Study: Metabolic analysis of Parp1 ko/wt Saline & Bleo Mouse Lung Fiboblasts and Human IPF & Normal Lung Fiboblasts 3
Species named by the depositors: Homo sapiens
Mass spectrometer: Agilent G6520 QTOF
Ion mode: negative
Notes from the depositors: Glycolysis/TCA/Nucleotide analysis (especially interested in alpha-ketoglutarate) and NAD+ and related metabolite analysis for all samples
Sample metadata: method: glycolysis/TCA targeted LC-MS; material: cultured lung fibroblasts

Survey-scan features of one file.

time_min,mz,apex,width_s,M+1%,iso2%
0.18,227.203,1.3e3,12,-,-
0.21,194.909,1.4e3,8,-,-
0.30,941.002,1.3e3,97,-,-
0.73,285.102,2.2e3,15,-,-
0.79,285.098,2.1e3,17,-,-
1.17,285.100,2.2e3,28,-,-
1.27,121.032,1.4e3,51,-,-
1.49,983.996,2.1e3,47,32,-
1.49,728.994,1.5e3,19,-,-
1.67,285.100,2.3e3,36,-,-
1.67,409.309,1.7e3,5,33,-
1.67,393.276,1.4e3,8,-,-
1.75,208.070,1.3e3,14,-,-
1.77,274.051,1.3e3,13,-,-
1.80,249.033,4.3e3,110,-,-
1.82,193.053,1.8e3,46,-,-
1.84,232.923,2.4e3,25,-,-
1.84,286.910,1.5e3,17,-,-
1.84,248.042,1.4e3,34,-,-
1.85,176.045,1.5e3,37,-,-
1.87,1062.017,2.7e3,13,-,-
1.90,217.002,3.4e3,56,-,-
1.90,1031.015,1.5e3,14,-,-
1.90,780.026,1.5e3,21,-,-
1.95,210.931,2.0e3,23,-,-
1.99,421.153,1.4e3,37,25,-
2.04,599.528,1.5e3,30,49,-
2.04,703.563,1.3e3,29,-,-
2.05,393.098,1.3e3,13,-,-
2.07,880.019,7.8e3,22,19,-
2.07,59.014,4.1e3,29,-,-
2.07,1062.017,1.4e3,19,-,-
2.07,404.308,1.4e3,13,-,-
2.09,217.002,3.1e3,23,-,-
2.09,437.302,2.0e3,28,-,-
2.10,980.016,7.2e5,22,22,4
2.10,1030.010,4.0e3,22,27,-
2.12,426.357,4.6e3,32,-,-
2.12,402.313,2.6e3,29,35,-
2.12,908.051,1.6e3,23,-,-
2.14,461.347,1.7e3,27,-,-
2.15,417.320,5.2e3,34,30,-
2.15,242.176,2.3e3,24,-,-
2.15,366.335,1.5e3,19,36,-
2.17,336.326,5.2e3,19,24,-
2.17,393.276,2.1e3,31,26,-
2.17,427.360,1.5e3,30,-,-
2.20,287.054,1.4e3,25,-,-
2.35,225.025,1.4e3,19,-,-
2.37,165.040,1.2e4,12,17,10
2.38,239.059,1.6e4,12,25,13
2.38,313.077,9.8e3,13,30,-
2.38,149.009,2.3e3,17,-,-
2.40,223.027,1.1e4,14,18,-
2.40,91.021,2.2e3,11,-,-
2.42,297.046,2.6e3,22,-,-
2.43,176.989,1.4e3,12,-,-
2.45,1008.004,1.4e3,30,-,-
2.48,581.956,3.4e3,22,-,-
2.48,249.034,2.4e3,7,-,-
2.48,693.971,1.5e3,21,-,-
2.50,955.972,3.6e5,30,19,33
2.50,119.035,1.9e5,153,6,-
2.50,996.010,1.3e5,379,21,4
2.50,966.995,1.8e4,358,19,7
2.50,982.997,1.4e4,210,23,-
2.50,855.976,1.1e4,25,20,32
2.50,1033.986,2.4e3,393,-,-
2.50,1005.970,2.1e3,48,29,-
2.50,691.974,2.1e3,85,-,-
2.50,150.933,1.6e3,11,-,-
2.50,128.034,1.5e3,103,-,-
2.52,940.000,1.1e4,17,23,-
2.52,393.096,7.0e3,9,28,41
2.52,755.983,2.6e3,23,-,-
2.52,715.972,2.3e3,14,21,-
2.52,357.930,1.3e3,23,-,-
2.53,409.310,3.5e4,11,31,5
2.53,211.133,5.8e3,10,18,-
2.53,116.971,1.5e3,53,-,-
2.53,369.242,1.3e3,9,-,-
2.55,357.119,3.5e3,10,26,-
2.55,121.033,1.9e3,39,-,-
2.57,233.155,4.0e3,5,-,-
2.57,235.181,2.6e3,8,-,-
2.67,409.090,2.4e3,21,28,-
2.75,208.935,1.5e3,25,-,-
2.80,287.053,3.9e3,27,16,37
2.87,411.105,9.5e3,31,24,38
2.87,258.919,1.5e3,31,-,-
2.92,255.088,2.9e3,34,-,-
2.93,249.034,2.3e3,18,-,-
2.95,375.129,4.9e3,31,21,-
3.28,421.225,2.8e4,12,23,9
3.30,281.249,1.3e3,23,-,-
3.45,293.177,1.3e3,14,-,-
3.51,281.248,1.3e3,30,-,-
3.53,250.143,1.6e3,12,21,-
3.59,265.147,3.8e3,15,-,-
3.63,248.043,2.9e3,72,-,-
3.63,325.183,1.7e3,15,-,-
3.66,217.002,3.1e3,135,-,-
3.68,89.024,2.5e3,78,-,-
3.69,313.040,3.7e3,90,-,-
3.69,311.168,2.1e3,13,24,-
3.74,339.324,1.3e3,14,-,-
3.74,1008.006,1.3e3,117,-,-
3.76,249.034,2.5e3,47,-,-
3.78,59.014,4.9e3,119,-,-
3.86,428.128,2.4e3,66,-,-
3.88,134.046,1.1e4,36,-,-
3.89,311.294,2.4e3,17,28,-
3.93,248.972,1.4e4,99,-,-
3.94,426.128,3.1e3,64,-,-
3.96,209.066,1.3e4,92,-,-
3.98,247.040,2.9e4,107,-,-
3.98,427.125,1.3e4,61,-,-
3.98,285.099,2.3e3,91,-,-
4.03,101.024,3.3e3,88,-,-
4.09,245.042,7.9e4,93,9,-
4.09,429.124,2.2e3,78,18,-
4.11,277.142,1.7e3,16,19,-
4.14,283.264,3.4e5,17,19,2
4.14,379.250,5.2e3,18,-,-
4.16,281.248,2.0e3,36,-,-
4.17,210.070,1.4e3,88,-,-
4.21,121.032,1.8e3,29,-,-
4.22,429.127,1.9e3,8,-,-
4.24,285.099,2.6e3,8,-,-
4.29,248.043,2.8e3,29,-,-
4.31,269.248,2.7e3,18,29,-
4.39,255.232,6.3e4,22,19,3
4.39,351.219,1.4e3,21,-,-
4.46,242.075,6.1e3,24,-,-
4.51,241.072,3.9e4,24,-,-
4.52,208.071,1.4e3,69,-,-
4.57,241.215,2.8e3,35,22,-
4.57,176.044,1.4e3,133,-,-
4.61,134.894,2.0e3,148,-,-
4.66,249.029,2.3e3,9,-,-
4.66,193.053,1.9e3,108,-,-
4.66,581.961,1.7e3,8,-,-
4.77,227.201,3.8e3,24,-,-
4.77,285.100,2.4e3,109,-,-
4.84,208.933,1.8e3,25,-,-
4.89,217.004,2.9e3,15,-,-
5.05,256.236,2.8e3,92,-,-
5.14,258.919,1.4e3,15,-,-
5.20,199.170,3.4e3,28,24,-
5.33,176.043,1.3e3,15,-,-
5.40,227.199,1.6e3,51,-,-
5.45,241.216,1.4e3,125,-,-
5.48,249.032,3.7e3,94,-,-
5.50,121.031,1.3e3,79,-,-
5.67,248.041,1.4e3,14,-,-
5.70,193.053,1.6e3,73,-,-
5.77,193.051,1.7e3,8,-,-
5.77,248.044,1.4e3,27,-,-
5.82,129.091,1.3e3,69,-,-
5.90,154.947,1.6e3,9,-,-
5.95,281.247,1.4e3,158,-,-
5.95,210.931,1.3e3,65,-,-
6.03,208.934,2.7e3,103,-,-
6.08,138.019,2.6e3,23,-,-
6.08,209.068,1.4e3,27,-,-
6.18,176.044,1.4e3,78,-,-
6.20,210.931,1.5e3,106,-,-
6.33,208.071,1.4e3,101,-,-
6.35,284.267,1.4e3,94,-,-
6.38,193.053,1.5e3,33,-,-
6.41,258.921,1.9e3,105,-,-
6.48,248.045,1.4e3,6,-,-
6.69,176.046,1.3e3,16,-,-
6.76,171.137,2.0e3,354,-,-
6.83,176.044,1.4e3,5,-,-
6.91,258.920,1.8e3,74,-,-
6.98,330.918,1.3e3,49,-,-
7.01,261.057,4.8e3,174,16,-
7.08,249.033,4.2e3,156,-,-
7.09,121.029,1.3e3,4,-,-
7.22,227.201,1.8e3,139,-,-
7.24,176.046,1.3e3,9,-,-
7.29,284.265,1.3e3,35,-,-
7.39,1008.003,1.3e3,67,-,-
7.44,208.071,1.3e3,28,-,-
7.52,258.922,1.7e3,33,-,-
7.52,116.971,1.3e3,97,-,-
7.57,143.107,3.3e3,43,15,-
7.61,261.057,6.5e3,30,-,-
7.62,805.987,1.6e5,4,24,3
7.62,1040.041,1.5e5,4,41,8
7.62,705.990,3.2e4,4,14,2
7.62,727.993,3.1e4,4,15,-
7.62,827.985,1.0e4,4,18,-
7.62,581.958,7.7e3,4,14,-
7.62,896.015,7.3e3,5,25,-
7.62,605.997,3.1e3,28,21,-
7.62,983.996,2.5e3,270,-,-
7.62,481.965,2.4e3,4,-,-
7.62,357.930,2.3e3,4,-,-
